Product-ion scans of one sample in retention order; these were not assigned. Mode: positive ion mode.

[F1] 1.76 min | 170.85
over 50%: 142.89 134.85
10 to 50%: 170.85 154.88 152.92 152.85 136.48 136.31 133.89 132.88 124.89 118.87 116.85 110.90 106.89 103.99 87.36
up to 10%: 133.47 125.88 58.74

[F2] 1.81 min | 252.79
over 50%: 234.79 216.79 198.80
10 to 50%: 252.78 235.80 234.84 232.80 217.79 200.81 193.78 180.79 177.89 165.32 158.82 154.87 138.88 130.91 122.87 120.88 101.88 62.46 54.09

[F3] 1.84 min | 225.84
over 50%: 184.84 174.87 165.37 156.87 142.87 134.01 120.90 120.87 116.85 101.88 85.13
10 to 50%: 207.82 196.79 194.84 194.79 157.93 148.85 138.87 132.88 113.20 59.23 58.74

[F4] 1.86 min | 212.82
over 50%: 133.89 97.89
10 to 50%: 174.85 156.87 154.89 149.95 145.86 142.89 138.88 138.86 137.35 134.85 134.39 133.82 124.88 123.89 120.87 116.89 116.39 106.90 104.89 102.88

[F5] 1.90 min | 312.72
over 50%: 294.72 276.72
10 to 50%: 312.72 292.20 291.70 290.71 283.73 278.72 263.71 258.76 258.72 254.23 253.76 249.73 246.73 242.75 237.74 215.78 197.33 190.98 187.76 137.96

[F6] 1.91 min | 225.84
over 50%: 184.85 174.87 156.87 120.87 104.89 91.86
10 to 50%: 209.97 193.19 186.80 183.86 183.79 176.86 173.82 166.85 152.85 138.89 138.87 116.85 113.92 101.88 61.74 51.87

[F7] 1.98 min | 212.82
over 50%: 138.87 134.85 133.89 124.89 115.89 106.90
10 to 50%: 195.85 143.62 143.39 142.90 136.84 135.89 127.86 122.89 116.86 109.70 108.89 107.39 104.89 94.61 84.90 59.17

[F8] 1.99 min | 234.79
over 50%: 234.79 198.80
10 to 50%: 218.79 216.81 216.79 213.78 208.78 203.80 200.80 199.28 191.81 183.83 168.81 160.80 145.23 138.88 132.82 120.86 108.76 97.25 56.64 51.92

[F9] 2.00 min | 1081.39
over 50%: 161.00 143.98
10 to 50%: 943.35 932.08 912.43 839.99 413.99 162.00 161.21 161.02 156.98 145.00 129.50 103.85 78.85 67.86
up to 10%: 331.46

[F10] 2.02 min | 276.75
over 50%: 234.80 182.82 134.85
10 to 50%: 259.94 238.76 236.79 230.77 216.80 207.77 200.80 197.88 197.79 189.82 180.82 160.91 158.82 152.85 148.92 134.87 127.44 78.78 54.30

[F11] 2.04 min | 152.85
over 50%: 134.85 116.85
10 to 50%: 152.85 146.88 134.08 116.83 101.43 72.10 72.05 46.87
up to 10%: 77.54

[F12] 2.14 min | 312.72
over 50%: 276.72
10 to 50%: 310.86 296.71 294.73 272.70 270.73 263.69 262.75 260.74 259.72 258.72 250.75 243.24 234.78 215.75 210.97 210.75 201.78 153.12 151.95 80.79 71.05

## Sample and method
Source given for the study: Bryozoans and Tunicates
Instrument: maXis
Preparation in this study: Extracted with ethyl acetate and methanol; UPLC-MS/MS on a Bruker maXis qTOF.
Study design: Benthic interaction samples (mostly bryozoans and tunicates) were collected from ARMS plates in Moorea.
Method: UPLC-MS/MS qTOF maXis
Setting: ARMS plates, Moorea, Pacific Ocean
Extract: ethyl acetate and methanol
Title: Moorea Interactions 2014 UPLC-MS/MS qTOF Maxis
Tags: Test complete submission
